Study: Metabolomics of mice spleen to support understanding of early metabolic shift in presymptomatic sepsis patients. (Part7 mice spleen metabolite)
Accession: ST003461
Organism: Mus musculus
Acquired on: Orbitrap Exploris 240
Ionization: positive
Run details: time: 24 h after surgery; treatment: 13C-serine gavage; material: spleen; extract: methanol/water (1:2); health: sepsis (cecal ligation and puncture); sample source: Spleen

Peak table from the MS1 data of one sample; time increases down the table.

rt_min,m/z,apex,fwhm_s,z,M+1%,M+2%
5.23,310.140,1.7e6,3,-,-,-
5.23,441.209,1.4e6,3,-,-,-
5.23,208.133,1.0e6,5,1,12,-
5.23,478.251,6.3e5,2,-,-,-
5.23,290.135,4.2e5,3,-,-,-
5.23,272.124,4.0e5,3,-,-,-
5.23,431.214,2.8e5,3,2,54,-
5.24,211.105,1.8e6,3,-,-,-
5.24,372.671,8.8e5,3,2,37,-
5.24,354.214,6.7e5,2,-,-,-
5.24,345.250,5.4e5,3,-,-,-
5.24,375.260,5.3e5,2,-,-,-
5.24,385.238,4.9e5,3,-,-,-
5.24,389.251,4.3e5,3,-,-,-
5.24,357.250,4.0e5,5,-,-,-
5.24,289.048,3.9e5,3,-,-,-
5.24,190.121,3.7e5,3,-,-,-
5.24,73.084,3.5e5,3,-,-,-
5.24,513.963,2.9e5,3,3,55,-
5.25,290.086,2.6e6,4,1,10,-
5.25,535.201,2.2e6,2,-,-,-
5.25,177.102,2.0e6,3,-,-,-
5.25,302.182,1.5e6,3,-,-,-
5.25,557.183,1.3e6,2,-,-,-
5.25,629.325,1.0e6,3,1,34,-
5.25,456.220,9.8e5,3,-,-,-
5.25,365.219,9.3e5,3,-,-,-
5.25,451.229,7.4e5,3,-,-,-
5.25,153.041,6.4e5,3,-,-,-
5.25,306.060,6.0e5,3,-,-,-
5.25,153.054,5.8e5,3,-,-,-
5.25,317.182,4.7e5,3,-,-,-
5.25,549.617,4.4e5,3,3,50,-
5.25,239.648,4.3e5,3,-,-,-
5.25,429.188,4.1e5,3,1,26,-
5.25,135.030,4.1e5,3,-,-,-
5.25,368.029,2.9e5,3,-,-,-
5.26,120.066,1.9e6,3,-,-,-
5.26,283.129,1.5e6,3,-,-,-
5.26,324.192,1.4e6,3,-,-,-
5.26,669.295,1.4e6,3,1,30,-
5.26,345.213,8.5e5,3,-,-,-
5.26,407.250,8.2e5,3,-,-,-
5.26,395.229,5.9e5,4,1,20,-
5.26,447.269,5.9e5,3,2,52,-
5.26,215.660,5.1e5,3,-,-,-
5.26,430.314,4.9e5,3,-,-,-
5.26,488.259,4.1e5,3,-,-,-
5.26,359.192,3.6e5,3,-,-,-
5.26,478.288,2.9e5,3,-,-,-
5.27,260.160,1.2e6,3,-,-,-
5.27,241.116,1.1e6,3,-,-,-
5.27,201.123,7.5e5,3,-,-,-
5.27,482.708,7.4e5,3,-,-,-
5.27,288.155,6.8e5,3,-,-,-
5.27,546.325,6.0e5,3,-,-,-
5.27,171.113,3.6e5,3,-,-,-
5.27,466.739,3.3e5,3,-,-,-
5.27,516.770,2.9e5,3,-,-,-
5.29,364.743,1.5e6,3,2,36,-
5.29,260.197,1.3e6,3,-,-,-
5.29,359.240,9.3e5,4,1,16,-
5.29,327.190,6.6e5,3,-,-,-
5.29,348.177,4.6e5,3,-,-,-
5.29,279.690,3.5e5,3,-,-,-
5.30,373.701,2.1e6,3,2,40,-
5.30,333.192,1.1e6,3,-,-,-
5.30,469.965,3.6e5,3,-,-,-
5.30,120.081,2.8e5,4,-,-,-
5.31,346.197,1.1e6,3,-,-,-
5.31,235.111,9.7e5,3,-,-,-
5.31,661.316,7.1e5,3,-,-,-
5.31,229.663,6.5e5,3,-,-,-
5.31,387.272,5.6e5,3,-,-,-
5.31,414.271,3.5e5,3,-,-,-
5.31,73.084,3.5e5,3,-,-,-
5.32,239.137,2.6e6,3,1,10,-
5.32,320.175,1.9e6,3,1,14,-
5.32,118.086,1.2e6,72,-,-,-
5.32,551.322,1.2e6,3,2,50,-
5.32,375.239,1.1e6,3,-,-,-
5.32,455.284,1.1e6,3,-,-,-
5.32,560.286,8.9e5,3,2,61,-
5.32,218.152,5.1e5,3,-,-,-
5.32,488.284,5.0e5,3,-,-,-
5.32,317.079,4.9e5,3,-,-,-
5.32,199.144,4.5e5,3,-,-,-
5.32,367.150,4.2e5,3,-,-,-
5.32,361.245,4.1e5,3,-,-,-
5.32,749.433,3.7e5,3,-,-,-
5.32,487.221,3.1e5,3,-,-,-
5.32,255.111,3.0e5,3,-,-,-
5.32,402.246,2.8e5,3,-,-,-
5.33,192.138,7.9e5,4,-,-,-
5.33,723.830,7.6e5,3,-,-,-
5.33,724.030,6.3e5,4,-,-,-
5.33,724.230,6.1e5,3,-,-,-
5.33,518.265,4.5e5,4,-,-,-
5.33,193.131,3.8e5,3,-,-,-
5.33,723.629,3.6e5,4,1,43,-
